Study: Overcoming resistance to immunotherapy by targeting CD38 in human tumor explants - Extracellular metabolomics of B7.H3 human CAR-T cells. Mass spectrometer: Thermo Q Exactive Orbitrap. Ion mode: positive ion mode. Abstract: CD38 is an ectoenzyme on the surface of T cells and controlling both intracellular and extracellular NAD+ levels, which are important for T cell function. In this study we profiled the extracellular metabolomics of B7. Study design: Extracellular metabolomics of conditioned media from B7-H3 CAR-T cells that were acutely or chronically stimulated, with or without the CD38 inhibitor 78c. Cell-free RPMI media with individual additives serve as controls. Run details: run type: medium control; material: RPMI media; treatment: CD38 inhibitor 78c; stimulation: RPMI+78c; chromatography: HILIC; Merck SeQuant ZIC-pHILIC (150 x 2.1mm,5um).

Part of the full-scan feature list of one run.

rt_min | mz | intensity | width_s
5.77 | 220.082 | 3.5e5 | 26
5.77 | 214.119 | 3.5e5 | 18
5.77 | 310.113 | 3.2e5 | 14
5.79 | 217.118 | 1.0e6 | 14
5.83 | 112.051 | 1.7e6 | 14
5.83 | 106.086 | 1.5e6 | 13
5.83 | 160.097 | 9.9e5 | 14
5.83 | 132.088 | 6.0e5 | 6
5.83 | 265.118 | 5.7e5 | 30
5.86 | 193.155 | 2.8e6 | 9
5.86 | 350.182 | 1.6e6 | 20
5.86 | 158.045 | 5.1e5 | 10
5.88 | 304.150 | 3.0e6 | 13
5.88 | 132.144 | 2.3e6 | 10
5.88 | 131.090 | 4.4e5 | 14
5.90 | 133.108 | 2.1e6 | 18
5.90 | 132.119 | 1.3e6 | 18
5.90 | 86.118 | 6.7e5 | 26
5.90 | 86.106 | 4.5e5 | 13
5.90 | 527.225 | 4.4e5 | 28
5.92 | 132.110 | 1.7e6 | 21
5.92 | 80.050 | 1.1e6 | 21
5.92 | 195.038 | 9.8e5 | 11
5.92 | 132.085 | 9.2e5 | 20
5.92 | 70.073 | 3.5e5 | 15
5.94 | 134.109 | 2.1e6 | 23
5.94 | 176.066 | 2.1e6 | 18
5.94 | 223.165 | 1.2e6 | 8
5.94 | 82.065 | 9.8e5 | 18
5.94 | 319.116 | 3.9e5 | 14
5.94 | 91.736 | 3.2e5 | 11
5.96 | 132.062 | 2.7e6 | 17
5.96 | 118.079 | 1.4e6 | 7
5.96 | 132.112 | 1.2e6 | 18
5.96 | 416.261 | 7.8e5 | 15
5.96 | 115.075 | 7.0e5 | 23
5.96 | 326.192 | 5.2e5 | 17
5.96 | 329.142 | 4.7e5 | 18
5.98 | 118.080 | 2.2e6 | 7
5.98 | 138.116 | 1.4e6 | 17
